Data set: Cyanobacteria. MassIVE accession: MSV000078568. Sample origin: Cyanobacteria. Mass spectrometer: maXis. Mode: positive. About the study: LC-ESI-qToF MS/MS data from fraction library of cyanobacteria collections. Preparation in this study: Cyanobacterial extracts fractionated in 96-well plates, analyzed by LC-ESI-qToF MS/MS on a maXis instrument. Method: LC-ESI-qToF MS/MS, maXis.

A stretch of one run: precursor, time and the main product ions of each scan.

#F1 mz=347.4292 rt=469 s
Main peaks (>10%): 116.9403,214.1207,244.1170,250.1098,251.2123,269.1864,288.9269,343.2333,345.1639,345.2310.

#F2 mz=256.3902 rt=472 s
Main peaks (>10%): 111.9133,140.9261,164.0752,173.0985,202.1093,214.9095,215.1468,235.9268,238.1877,239.1560.

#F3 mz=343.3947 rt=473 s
Main peaks (>10%): 117.0717,122.1042,187.1449,259.1875,269.1904,273.1875,299.2036,301.2133,325.2112,341.2074.

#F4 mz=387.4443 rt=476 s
Main peaks (>10%): 220.1409,221.1134,258.1584,259.1619,260.1731,261.1432,299.1603,301.1751,302.1787,369.2408.

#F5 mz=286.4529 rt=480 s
Main peaks (>10%): 107.0976,157.9476,201.1289,201.1543,245.9328,269.0983,269.3007,271.1356,284.2997,284.3322.

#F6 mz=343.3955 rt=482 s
Main peaks (>10%): 118.0424,155.1049,158.9698,171.0184,243.1636,277.2138,302.0706,310.3501,340.6909,341.2104.

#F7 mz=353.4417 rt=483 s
Main peaks (>10%): 117.0715,174.0394,183.0758,252.1686,265.1928,274.1613,282.1920,310.2236,338.3421,351.2434.

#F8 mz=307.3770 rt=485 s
Main peaks (>10%): 105.0666,109.0626,207.0954,228.9678,241.9455,255.1728,286.2240,292.1316,305.1578,305.2927.

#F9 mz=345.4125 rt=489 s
Main peaks (>10%): 149.1269,151.0800,161.0942,189.1206,205.1616,301.2151,311.6940,326.8563,329.2400,343.2236.

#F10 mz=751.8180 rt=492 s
Main peaks (>10%): 387.2135,388.2159,709.3880. Other peaks (<10%): 178.1637,293.2142,322.9183,388.2623,457.3393,550.8423,695.0809.

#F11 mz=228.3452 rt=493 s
Main peaks (>10%): 100.9993,128.9563,144.1472,145.9282,163.9375,167.0603,176.1141,186.9563,195.0577,214.1090.

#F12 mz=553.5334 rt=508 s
Main peaks (>10%): 123.1130,233.1171,408.7800,418.8689,419.1883,421.1950,423.2843,509.3225,518.3385,533.3172.

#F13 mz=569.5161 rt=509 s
Main peaks (>10%): 226.9462,289.2480,358.1589,362.9274,455.1246,468.7835,501.5480,524.3217,533.3365,538.3422.

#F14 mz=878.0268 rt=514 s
Main peaks (>10%): 226.9485,237.1080,430.9291,467.1700,534.5272,553.2538,723.7881,789.2372,804.7322,808.3853.

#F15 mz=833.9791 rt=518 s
Main peaks (>10%): 226.9486,288.9198,362.9164,409.2632,418.9442,498.2740,560.8698,566.9047,702.8563,827.9454.

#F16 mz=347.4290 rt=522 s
Main peaks (>10%): 198.8105,203.1460,234.1059,281.1205,281.9084,293.1906,309.2435,313.1889,345.1926,345.2405.

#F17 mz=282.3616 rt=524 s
Main peaks (>10%): 126.0512,134.0940,135.0805,162.9886,167.1426,210.1255,226.8592,235.1755,243.2348,280.2645.

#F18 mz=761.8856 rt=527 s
Main peaks (>10%): 214.1324,220.9309,226.9470,235.0902,245.8517,347.2484,420.7874,498.9092,661.3660,759.3354.

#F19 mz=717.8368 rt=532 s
Main peaks (>10%): 226.9499,242.9274,365.1552,379.8976,401.0009,420.2440,446.8906,448.8782,587.8545,649.2780.

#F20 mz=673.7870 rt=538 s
Main peaks (>10%): 206.0603,226.9428,235.1268,328.9749,335.2953,360.2070,362.9159,437.1886,461.8268,616.4208.

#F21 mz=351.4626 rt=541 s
Main peaks (>10%): 100.0756,106.0377,151.0760,245.1906,293.2820,302.2592,303.2647,304.2673,349.1803,349.2678.

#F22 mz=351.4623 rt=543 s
Main peaks (>10%): 79.9535,100.0767,181.1936,247.1324,291.2381,293.2816,302.2592,303.2675,318.1591,349.1815.

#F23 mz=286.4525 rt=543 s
Main peaks (>10%): 161.0967,164.0981,187.8667,202.1290,216.9190,219.8978,220.9346,268.2666,284.2933,284.3325.

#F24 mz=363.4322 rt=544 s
Main peaks (>10%): 149.0252,158.9642,164.0649,221.1091,226.9485,237.0558,243.1417,286.3048,339.8172,361.3445.

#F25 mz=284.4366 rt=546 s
Main peaks (>10%): 102.0894,123.0845,131.0890,149.1298,158.9623,201.1996,203.8755,243.1233,268.2987,270.8933.

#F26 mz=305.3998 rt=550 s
Main peaks (>10%): 105.0709,135.1157,136.1186,147.1166,159.1171,161.1296,175.1103,175.1442,241.1948,259.2047.

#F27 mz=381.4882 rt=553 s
Main peaks (>10%): 109.1026,379.1807,379.2426. Other peaks (<10%): 110.1039,128.9697,129.0917,152.0940,334.8069,368.9984,379.3029.

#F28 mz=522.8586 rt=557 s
Main peaks (>10%): 140.1427,226.9511,252.8703,270.3184,320.8632,332.1143,381.2988,389.8433,451.9505,520.2335.

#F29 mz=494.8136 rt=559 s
Main peaks (>10%): 173.9318,220.9315,226.9529,276.1515,288.9183,381.8045,438.0249,455.1339,487.9044,493.2961.

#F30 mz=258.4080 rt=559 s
Main peaks (>10%): 256.2610. Other peaks (<10%): 137.1278,162.9657,173.1481,190.9775,240.2679.

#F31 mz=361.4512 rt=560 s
Main peaks (>10%): 158.9607,167.0296,184.8869,188.9073,226.8983,226.9496,229.2059,273.0228,300.3095,320.2849.

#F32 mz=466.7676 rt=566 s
Main peaks (>10%): 140.0699,243.0642,243.2814,283.1188,329.1084,356.8501,395.9333,425.1247,425.2790,455.4053.

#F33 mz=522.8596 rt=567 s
Main peaks (>10%): 154.1303,185.8866,214.1528,270.3068,283.1892,293.2382,401.8706,417.2439,479.2652,491.1229.

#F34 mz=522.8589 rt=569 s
Main peaks (>10%): 99.1126,268.2928,270.3059,288.9237,325.2146,383.1825,387.2439,441.2379,481.2736,489.3036.

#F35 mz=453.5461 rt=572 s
Main peaks (>10%): 136.1069,184.1355,235.1206,242.0230,252.8755,261.1480,303.1088,308.8865,320.8651,451.2170.

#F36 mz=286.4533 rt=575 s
Main peaks (>10%): 213.1725,213.8909,220.9348,232.2402,245.1283,245.9951,268.2633,268.2960,284.2935,284.3267.

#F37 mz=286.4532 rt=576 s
Main peaks (>10%): 47.9075,141.1624,235.2123,259.1488,266.1429,268.3012,277.1082,279.2553,284.2965,284.3247.

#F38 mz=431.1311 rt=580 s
Main peaks (>10%): 158.9588,226.9491,294.9349,429.3225. Other peaks (<10%): 119.0559,256.9331,309.2741,311.2960,378.7231,428.3009.

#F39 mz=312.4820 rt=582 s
Main peaks (>10%): 223.9643,236.1313,242.8468,256.1940,294.2198,310.1463,310.2655,310.3098.

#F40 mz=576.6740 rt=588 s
Main peaks (>10%): 226.9527,232.1493,322.2609,439.2629,444.8664,529.3868,565.8964,571.2915,573.3926,574.4058.

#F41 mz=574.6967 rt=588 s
Main peaks (>10%): 180.1185,226.9543,242.9278,247.0949,263.1245,351.1934,362.9121,556.8972,572.3602,572.5686.

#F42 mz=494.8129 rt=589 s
Main peaks (>10%): 180.0836,226.9484,242.2796,288.9183,320.2277,328.8951,362.9185,388.8463,425.1325,492.5423.

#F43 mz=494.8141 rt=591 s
Main peaks (>10%): 182.0809,193.1944,226.9512,270.3102,288.9180,307.0110,311.8305,362.9247,491.2807,493.2939.

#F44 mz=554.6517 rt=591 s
Main peaks (>10%): 148.9352,158.9595,280.8898,373.0104,378.2125,417.2310,457.8494,523.8204,542.9082,552.8861.

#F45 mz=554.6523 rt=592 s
Main peaks (>10%): 158.9670,352.8954,422.8995,543.8759,551.2527,551.5892,551.6226,551.8829,552.4042,552.6155.

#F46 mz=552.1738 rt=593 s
Main peaks (>10%): 173.1715,175.1330,237.1107,346.1919,355.7530,358.7729,362.9230,416.8613,503.9929,550.3422.

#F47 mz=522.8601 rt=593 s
Main peaks (>10%): 184.8866,226.9534,267.9371,270.3134,298.1646,301.2095,362.9304,371.1681,500.3453,520.5853.

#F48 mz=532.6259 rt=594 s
Main peaks (>10%): 141.1669,226.9498,232.1277,306.8367,453.7840,461.8559,473.4301,527.3099,529.3740,529.8384.

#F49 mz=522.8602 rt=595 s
Main peaks (>10%): 158.9622,184.8927,242.9277,252.8757,270.3123,320.8573,330.9161,364.9579,388.8534,397.3043.

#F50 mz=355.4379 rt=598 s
Main peaks (>10%): 141.0204,183.0784,255.0424,260.0621,288.9208,316.3726,331.3025,332.9127,342.7391,353.2911.

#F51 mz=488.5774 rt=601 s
Main peaks (>10%): 216.9153,226.9495,254.1377,263.2356,337.2799,351.1931,405.2237,408.3257,469.8354,485.7751.

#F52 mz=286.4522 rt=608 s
Main peaks (>10%): 139.1108,149.1297,154.1252,178.1637,204.1083,231.1740,238.2222,243.8838,284.2660,284.2965.

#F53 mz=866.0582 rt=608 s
Main peaks (>10%): 158.9622,226.9473,263.1259,284.8254,288.9200,373.1531,456.8840,559.4401,634.8743,663.8700.

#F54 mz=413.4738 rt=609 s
Main peaks (>10%): 158.9573,170.9976,172.1078,267.1859,274.9496,295.1289,371.1593,410.4695,411.3022,411.4725.

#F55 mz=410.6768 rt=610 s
Main peaks (>10%): 160.0756,168.9948,243.2877,343.1302,371.1588,372.1777,401.3124.

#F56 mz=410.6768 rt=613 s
Main peaks (>10%): 185.8867,186.2178,243.9431,268.2701,270.3206,301.1390,322.9543,328.1780,371.1562.

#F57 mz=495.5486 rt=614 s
Main peaks (>10%): 226.9500,242.2904,288.9135,362.9221,362.9691,413.2750,415.2629,417.7359,488.7623,493.5509.

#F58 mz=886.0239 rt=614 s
Main peaks (>10%): 413.2641,494.5663,495.2990,496.3023. Other peaks (<10%): 226.9487,301.1399,362.9287,414.2690,495.5668,497.3078.

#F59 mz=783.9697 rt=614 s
Main peaks (>10%): 393.2967,394.3001,413.2642,414.2697. Other peaks (<10%): 158.9648,226.9513,281.1659,309.1280,396.3058,780.5225.

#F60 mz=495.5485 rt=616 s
Main peaks (>10%): 158.9636,226.9493,238.9500,245.1535,253.0545,341.1136,362.9258,414.2642,415.2736,493.3348.

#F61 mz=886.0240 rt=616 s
Main peaks (>10%): 413.2669,494.5659,495.2992,495.5691,496.3032. Other peaks (<10%): 226.9464,362.9286,414.2707,495.3716,498.3015.

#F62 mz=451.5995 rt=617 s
Main peaks (>10%): 413.2657,414.2647. Other peaks (<10%): 154.1181,182.8959,189.0224,301.1328,313.1733,413.3257,419.2545,449.1940.

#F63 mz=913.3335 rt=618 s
Main peaks (>10%): 226.9506,242.9197,413.2627,430.9160,522.5962,523.5999,633.2304,639.1591,910.6440,911.5629.

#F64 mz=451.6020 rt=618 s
Main peaks (>10%): 146.0960,226.9476,263.1907,320.8659,413.2628,414.2646,417.1505. Other peaks (<10%): 250.8720,264.1503,276.7473.

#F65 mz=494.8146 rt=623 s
Main peaks (>10%): 158.9605,197.0244,226.9493,241.0056,242.2841,270.3104,288.9166,356.8950,362.9256,492.5527.

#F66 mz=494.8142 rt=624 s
Main peaks (>10%): 158.9625,226.9502,294.9350,362.9275. Other peaks (<10%): 242.2864,265.1408,288.9160,398.1816,453.7815,471.8024.

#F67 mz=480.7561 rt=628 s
Main peaks (>10%): 184.8871,222.9744,228.2643,242.2841,243.9433,257.2595,270.3142,413.2639,413.3437,415.3039.

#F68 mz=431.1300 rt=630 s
Main peaks (>10%): 158.9638,226.9498,269.2255,362.9192,428.3128. Other peaks (<10%): 123.1160,135.1152,287.2365,428.2444,429.2353.

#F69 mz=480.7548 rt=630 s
Main peaks (>10%): 128.9563,226.9474,228.2340,256.2594,298.3095,371.1548,389.1726,413.2671,444.3066,479.2492.

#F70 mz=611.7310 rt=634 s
Main peaks (>10%): 137.1254,140.9590,193.1364,200.9477,283.2826,320.8674,342.3008,381.2704,563.8674,604.0339.

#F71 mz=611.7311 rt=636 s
Main peaks (>10%): 158.9593,226.9511,270.8375,301.7144,305.1353,336.9283,391.1966,429.2908,582.4069,609.9387.

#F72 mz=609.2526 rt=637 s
Main peaks (>10%): 200.9465,226.9488,243.1697,258.1500,336.9212,362.9281,472.8945,573.8290,606.5369,607.4283.

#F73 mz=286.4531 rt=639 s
Main peaks (>10%): 220.9368,284.2937. Other peaks (<10%): 141.9294,243.8809,245.2282,245.8807,261.9366,266.2825,281.9685,284.3528.

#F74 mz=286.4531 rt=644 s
Main peaks (>10%): 268.3226,284.2932,284.3257. Other peaks (<10%): 135.0369,161.0920,162.0936,207.1389,218.9168,233.2607,269.9907.

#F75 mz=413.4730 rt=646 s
Main peaks (>10%): 105.0668,179.0096,301.1417,343.1269,371.1629,372.1704,410.4769,411.2185,411.3057,411.4679.

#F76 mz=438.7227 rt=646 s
Main peaks (>10%): 107.9622,171.0576,226.9509,252.8869,262.9037,266.1788,306.8934,371.1596,406.7199,436.2951.

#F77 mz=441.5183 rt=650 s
Main peaks (>10%): 231.0862,260.8861,371.1626,438.5023,439.1540,439.5027. Other peaks (<10%): 158.9621,185.8945,226.9514,402.4966.

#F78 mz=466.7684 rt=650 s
Main peaks (>10%): 158.9595,215.2516,221.9707,242.2785,317.1269,352.7945,353.8152,389.1721,408.3538,465.2331.

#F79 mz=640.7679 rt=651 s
Main peaks (>10%): 120.9830,226.9483,242.8500,275.1570,283.2659,336.9255,371.1701,371.8126,571.3622,627.2764.

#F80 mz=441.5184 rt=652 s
Main peaks (>10%): 306.8902,438.5020,439.5044. Other peaks (<10%): 134.0949,238.9345,315.1426,371.1496,371.8169,406.2140,439.2455.

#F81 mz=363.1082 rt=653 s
Main peaks (>10%): 158.9625,226.9490,361.2343. Other peaks (<10%): 90.9757,132.9293,146.1128,149.0239,263.1972,305.1702,321.0655.

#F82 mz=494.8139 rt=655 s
Main peaks (>10%): 133.0831,184.8841,199.1698,226.9492,243.2975,270.3188,318.8056,355.9863,460.2761,492.5495.

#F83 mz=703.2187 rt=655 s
Main peaks (>10%): 158.9621,226.9487,362.9220,430.9135,431.9128,498.9062,566.8876,669.4601,701.3834. Other peaks (<10%): 634.8980.

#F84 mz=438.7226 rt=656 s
Main peaks (>10%): 97.0612,133.9843,282.3227,321.8574,351.8052,361.3862,371.1675,406.2465,419.1766,436.5036.

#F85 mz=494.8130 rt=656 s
Main peaks (>10%): 158.9620,226.9499,270.3111,307.9815,362.9251,380.8268,430.9156,488.9029,492.5520,492.7822.

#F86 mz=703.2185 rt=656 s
Main peaks (>10%): 158.9606,226.9495,362.9265,363.9315,430.9112,431.9016,498.9045,566.8897,699.6524,701.4048.

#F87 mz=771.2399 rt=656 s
Main peaks (>10%): 158.9638,226.9505,362.9228,430.9124,498.9031,566.8899,634.8761. Other peaks (<10%): 90.9751,270.3139,330.7456.

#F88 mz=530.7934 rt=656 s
Main peaks (>10%): 158.9608,218.0546,226.9496,227.9515,252.8802,268.9612,350.7722,362.9225,398.3641,406.9120.

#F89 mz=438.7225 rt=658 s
Main peaks (>10%): 135.0044,185.8895,205.1532,214.2533,215.2576,258.9473,270.2390,321.9756,371.1600,372.1550.

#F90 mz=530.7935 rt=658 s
Main peaks (>10%): 158.9642,210.1132,226.9482,270.9164,362.9228,363.9253,496.8281,527.5536,527.7643,528.5388.

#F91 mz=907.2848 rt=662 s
Main peaks (>10%): 226.9503,362.9280,430.9125,625.2563,634.8776,702.8589,770.8492,903.5660,904.5692,905.5679.

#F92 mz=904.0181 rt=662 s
Main peaks (>10%): 226.9503,362.9257,430.9111,547.2340,607.2526,625.2686,626.2670,634.8713,702.8690,770.8483.

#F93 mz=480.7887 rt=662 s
Main peaks (>10%): 127.1439,165.0095,228.2281,256.2933,263.1651,270.3174,278.9131,343.1747,441.3004,478.5017.

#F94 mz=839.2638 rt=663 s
Main peaks (>10%): 158.9624,226.9491,362.9219,430.9087,431.9170,498.9016,566.8897,634.8726,702.8622,770.8464.

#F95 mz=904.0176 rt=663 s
Main peaks (>10%): 226.9505,362.9289,430.9093,498.8970,547.2325,607.2524,625.2646,626.2695,702.8654,770.8458.

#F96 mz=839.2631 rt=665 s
Main peaks (>10%): 158.9620,226.9505,227.9615,294.9423,362.9237,430.9108,498.8980,566.8947,634.8699,702.8611.

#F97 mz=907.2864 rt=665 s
Main peaks (>10%): 158.9611,226.9497,362.9222,430.9135,607.2531,625.2632,626.2681,702.8685,903.5668,904.5745.

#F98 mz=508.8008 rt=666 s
Main peaks (>10%): 158.9636,185.8867,256.2596,257.2657,284.2901,285.2949,371.1613,372.1562,440.1596,490.5412.

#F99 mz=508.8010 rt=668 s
Main peaks (>10%): 207.9557,226.9503,256.2627,257.2678,284.2948,285.2942,340.3535,345.1756,439.1527,506.5284.

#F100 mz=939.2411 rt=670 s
Main peaks (>10%): 226.9505,352.8959,362.9225,430.9069,522.5961,530.9589,566.8840,634.8831,663.3375,770.8536.
